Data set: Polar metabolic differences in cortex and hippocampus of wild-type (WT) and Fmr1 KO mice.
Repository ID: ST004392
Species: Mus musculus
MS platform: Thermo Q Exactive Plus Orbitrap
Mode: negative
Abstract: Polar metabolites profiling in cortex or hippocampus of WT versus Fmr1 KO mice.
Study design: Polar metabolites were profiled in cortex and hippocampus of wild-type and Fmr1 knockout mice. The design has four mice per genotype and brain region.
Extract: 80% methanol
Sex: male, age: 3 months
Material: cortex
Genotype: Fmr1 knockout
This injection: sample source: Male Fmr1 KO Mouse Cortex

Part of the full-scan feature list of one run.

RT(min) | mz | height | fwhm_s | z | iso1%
8.46 | 82.028 | 1.3e5 | 4 | - | -
8.46 | 378.073 | 1.1e5 | 10 | - | -
8.46 | 390.049 | 7.3e4 | 11 | - | -
8.46 | 503.043 | 4.8e4 | 11 | - | -
8.46 | 550.068 | 3.9e4 | 10 | - | -
8.46 | 398.003 | 3.7e4 | 10 | - | -
8.47 | 335.095 | 6.4e4 | 24 | - | -
8.47 | 380.073 | 5.2e4 | 14 | - | -
8.47 | 376.042 | 3.1e4 | 23 | - | -
8.49 | 90.026 | 2.6e5 | 128 | - | -
8.49 | 201.021 | 2.3e5 | 16 | - | -
8.49 | 751.078 | 2.1e5 | 7 | - | -
8.49 | 375.003 | 1.2e5 | 12 | - | -
8.49 | 126.030 | 1.2e5 | 20 | - | -
8.49 | 273.042 | 5.8e4 | 8 | - | -
8.49 | 646.049 | 5.1e4 | 14 | - | -
8.49 | 521.034 | 1.3e5 | 14 | - | -
8.49 | 418.027 | 6.7e4 | 10 | - | -
8.51 | 322.021 | 1.6e5 | 14 | - | -
8.51 | 376.032 | 1.0e5 | 13 | - | -
8.51 | 286.978 | 1.0e5 | 20 | - | -
8.51 | 81.960 | 9.2e4 | 11 | - | -
8.51 | 545.037 | 8.6e4 | 6 | - | -
8.51 | 337.078 | 5.9e4 | 3 | - | -
8.51 | 425.054 | 3.8e4 | 8 | - | -
8.53 | 874.096 | 3.3e5 | 10 | 1 | 25
8.53 | 543.042 | 2.5e5 | 8 | - | -
8.53 | 278.002 | 1.3e5 | 13 | 1 | 9
8.53 | 80.955 | 1.1e5 | 6 | - | -
8.53 | 434.090 | 8.5e4 | 27 | - | -
8.53 | 548.045 | 6.8e4 | 17 | - | -
8.53 | 262.226 | 6.7e4 | 6 | - | -
8.53 | 396.019 | 5.0e4 | 13 | - | -
8.54 | 668.057 | 1.1e5 | 10 | 1 | 18
8.54 | 411.984 | 6.0e4 | 16 | - | -
8.54 | 373.022 | 3.5e4 | 17 | - | -
8.56 | 278.998 | 3.2e5 | 17 | - | -
8.56 | 80.964 | 2.5e5 | 23 | - | -
8.56 | 682.118 | 1.3e5 | 18 | 1 | 44
8.56 | 806.137 | 1.3e5 | 8 | - | -
8.56 | 97.149 | 1.2e5 | 14 | - | -
8.56 | 549.063 | 6.3e4 | 10 | - | -
8.56 | 317.284 | 6.3e4 | 6 | - | -
8.56 | 393.048 | 6.0e4 | 11 | - | -
8.56 | 397.130 | 5.8e4 | 3 | - | -
8.56 | 257.176 | 4.8e4 | 6 | - | -
8.56 | 401.016 | 4.7e4 | 6 | - | -
8.56 | 437.020 | 1.1e5 | 21 | - | -
8.56 | 396.006 | 7.7e4 | 14 | 1 | 23
8.56 | 681.121 | 7.5e4 | 16 | - | -
8.58 | 251.026 | 1.6e5 | 11 | - | -
8.58 | 556.106 | 1.2e5 | 16 | - | -
8.58 | 302.044 | 1.0e5 | 15 | - | -
8.58 | 273.000 | 8.9e4 | 20 | - | -
8.58 | 250.020 | 8.8e4 | 13 | - | -
8.58 | 262.087 | 5.5e4 | 14 | - | -
8.58 | 628.060 | 4.3e4 | 11 | - | -
8.58 | 557.104 | 7.1e4 | 14 | 1 | 38
8.58 | 431.060 | 3.9e4 | 6 | - | -
8.58 | 647.160 | 3.3e4 | 17 | - | -
8.58 | 306.105 | 3.1e4 | 8 | - | -
8.60 | 220.178 | 5.3e4 | 4 | - | -
8.60 | 272.008 | 4.9e4 | 14 | - | -
8.61 | 483.106 | 1.1e5 | 17 | - | -
8.61 | 589.093 | 4.1e4 | 16 | - | -
8.63 | 124.023 | 1.4e5 | 10 | - | -
8.63 | 352.078 | 8.4e4 | 3 | - | -
8.63 | 361.996 | 5.0e4 | 6 | - | -
8.63 | 507.116 | 3.7e4 | 16 | - | -
8.65 | 124.051 | 2.9e5 | 7 | - | -
8.65 | 391.033 | 1.1e5 | 21 | - | -
8.65 | 653.140 | 4.9e4 | 4 | - | -
8.65 | 306.132 | 4.1e4 | 10 | - | -
8.65 | 436.023 | 3.2e4 | 21 | - | -
8.67 | 288.066 | 3.0e5 | 23 | - | -
8.67 | 351.076 | 2.1e5 | 4 | - | -
8.67 | 339.063 | 1.1e5 | 13 | - | -
8.67 | 95.961 | 9.3e4 | 8 | - | -
8.67 | 453.074 | 8.7e4 | 20 | - | -
8.67 | 156.065 | 8.0e4 | 6 | - | -
8.67 | 301.967 | 6.8e4 | 18 | - | -
8.67 | 306.250 | 6.4e4 | 16 | - | -
8.67 | 401.016 | 5.6e4 | 16 | - | -
8.67 | 397.130 | 5.2e4 | 20 | - | -
8.67 | 382.551 | 4.4e4 | 3 | - | -
8.68 | 226.102 | 1.1e5 | 16 | - | -
8.68 | 306.053 | 8.2e4 | 18 | - | -
8.70 | 131.034 | 1.9e5 | 8 | - | -
8.70 | 124.020 | 1.9e5 | 7 | - | -
8.70 | 76.519 | 9.6e4 | 13 | - | -
8.70 | 228.064 | 6.2e4 | 4 | - | -
8.70 | 356.060 | 5.6e4 | 14 | - | -
8.70 | 466.123 | 4.7e4 | 4 | - | -
8.70 | 306.058 | 2.4e5 | 21 | - | -
8.72 | 382.101 | 2.8e5 | 23 | - | -
8.72 | 358.058 | 1.8e5 | 10 | - | -
8.72 | 133.032 | 1.6e5 | 6 | - | -
8.72 | 113.042 | 1.4e5 | 6 | - | -
8.72 | 210.088 | 9.0e4 | 10 | - | -
8.72 | 264.109 | 6.8e4 | 14 | - | -
8.72 | 356.975 | 5.0e4 | 3 | - | -
8.72 | 423.030 | 5.8e4 | 31 | - | -
8.72 | 295.093 | 3.1e4 | 17 | - | -
8.74 | 299.056 | 3.1e5 | 14 | - | -
8.74 | 321.037 | 2.3e5 | 17 | - | -
8.74 | 254.078 | 1.8e5 | 23 | 1 | 12
8.74 | 293.043 | 1.8e5 | 11 | - | -
8.74 | 482.122 | 1.4e5 | 14 | - | -
8.74 | 123.962 | 1.2e5 | 6 | - | -
8.74 | 124.052 | 1.2e5 | 6 | - | -
8.74 | 228.099 | 9.0e4 | 23 | - | -
8.74 | 357.063 | 7.7e4 | 10 | - | -
8.74 | 309.084 | 7.3e4 | 18 | - | -
8.74 | 613.161 | 5.3e4 | 16 | - | -
8.74 | 615.158 | 4.4e4 | 16 | - | -
8.75 | 304.061 | 3.9e4 | 25 | - | -
8.75 | 289.069 | 3.3e4 | 21 | - | -
8.77 | 551.037 | 7.6e4 | 13 | - | -
8.77 | 382.550 | 5.8e4 | 8 | - | -
8.77 | 306.062 | 1.7e5 | 10 | - | -
8.77 | 614.158 | 1.3e5 | 16 | - | -
8.77 | 335.056 | 9.1e4 | 18 | - | -
8.77 | 307.115 | 8.3e4 | 24 | - | -
8.77 | 306.106 | 5.1e4 | 10 | - | -
8.77 | 490.095 | 3.4e4 | 17 | - | -
8.79 | 70.028 | 2.3e5 | 25 | - | -
8.79 | 328.059 | 1.7e5 | 17 | - | -
8.79 | 309.076 | 1.7e5 | 23 | - | -
8.79 | 146.025 | 1.4e5 | 14 | - | -
8.79 | 84.044 | 1.1e5 | 10 | - | -
8.79 | 235.170 | 7.5e4 | 4 | - | -
8.79 | 260.089 | 7.2e4 | 14 | - | -
8.79 | 372.055 | 6.2e4 | 6 | - | -
8.79 | 383.104 | 5.7e4 | 23 | - | -
8.81 | 114.055 | 1.6e5 | 34 | - | -
8.81 | 96.976 | 1.1e5 | 6 | - | -
8.81 | 390.081 | 1.1e5 | 14 | - | -
8.81 | 330.064 | 1.0e5 | 17 | - | -
8.81 | 495.101 | 6.3e4 | 21 | - | -
8.84 | 329.112 | 2.1e5 | 10 | - | -
8.84 | 199.169 | 1.6e5 | 7 | - | -
8.84 | 158.126 | 1.1e5 | 11 | - | -
8.84 | 294.052 | 7.8e4 | 8 | - | -
8.84 | 348.061 | 7.0e4 | 4 | - | -
8.84 | 503.108 | 6.3e4 | 10 | - | -
8.84 | 270.216 | 6.1e4 | 28 | - | -
8.84 | 664.192 | 5.9e4 | 13 | 1 | 31
8.86 | 113.043 | 2.0e5 | 20 | - | -
8.86 | 184.960 | 1.9e5 | 21 | - | -
8.86 | 122.984 | 1.4e5 | 14 | - | -
8.86 | 489.143 | 9.7e4 | 13 | - | -
8.86 | 228.064 | 9.4e4 | 6 | - | -
8.86 | 343.064 | 7.3e4 | 17 | - | -
8.86 | 389.098 | 6.1e4 | 4 | - | -
8.86 | 285.270 | 6.0e4 | 4 | - | -
8.87 | 521.133 | 1.3e5 | 14 | 1 | 35
8.87 | 357.107 | 1.1e5 | 17 | 1 | 12
8.88 | 343.076 | 2.4e5 | 18 | 1 | 23
8.88 | 171.102 | 1.7e5 | 7 | - | -
8.88 | 131.034 | 1.3e5 | 8 | - | -
8.88 | 286.061 | 1.1e5 | 26 | - | -
8.88 | 72.008 | 9.4e4 | 14 | - | -
8.88 | 250.093 | 8.9e4 | 18 | - | -
8.88 | 572.164 | 8.5e4 | 4 | - | -
8.88 | 75.007 | 6.6e4 | 6 | - | -
8.88 | 295.003 | 6.1e4 | 11 | - | -
8.89 | 397.115 | 5.7e4 | 14 | - | -
8.91 | 131.047 | 1.5e5 | 10 | - | -
8.91 | 475.097 | 8.1e4 | 4 | - | -
8.91 | 372.074 | 5.7e4 | 16 | - | -
8.91 | 296.021 | 4.7e4 | 4 | - | -
8.91 | 612.115 | 4.5e4 | 23 | - | -
8.91 | 323.092 | 3.1e4 | 17 | - | -
8.93 | 129.091 | 2.3e5 | 106 | - | -
8.93 | 166.028 | 1.8e5 | 16 | - | -
8.93 | 98.023 | 1.4e5 | 10 | - | -
8.93 | 362.999 | 6.9e4 | 13 | - | -
8.93 | 354.027 | 6.8e4 | 17 | - | -
8.93 | 272.054 | 6.5e4 | 16 | - | -
8.94 | 480.184 | 3.2e4 | 18 | - | -
8.96 | 315.081 | 1.7e5 | 18 | - | -
8.96 | 532.155 | 9.4e4 | 14 | 1 | 15
8.96 | 130.098 | 7.9e4 | 13 | - | -
8.96 | 247.093 | 7.3e4 | 4 | - | -
8.96 | 82.028 | 6.4e4 | 7 | - | -
8.96 | 282.945 | 6.0e4 | 4 | - | -
8.96 | 249.035 | 6.0e4 | 4 | - | -
8.96 | 595.044 | 5.9e4 | 10 | - | -
8.96 | 308.099 | 5.2e4 | 23 | - | -
8.96 | 348.060 | 4.8e4 | 4 | - | -
8.96 | 468.129 | 4.8e4 | 16 | - | -
8.96 | 529.120 | 4.5e4 | 7 | - | -
8.96 | 478.090 | 1.1e5 | 14 | - | -
8.98 | 132.054 | 2.2e5 | 25 | - | -
8.98 | 130.045 | 1.9e5 | 8 | - | -
8.98 | 174.000 | 1.8e5 | 7 | - | -
8.98 | 174.087 | 1.8e5 | 14 | - | -
8.98 | 536.096 | 9.8e4 | 18 | 1 | 19
8.98 | 300.041 | 9.8e4 | 4 | - | -
8.98 | 404.060 | 9.5e4 | 16 | - | -
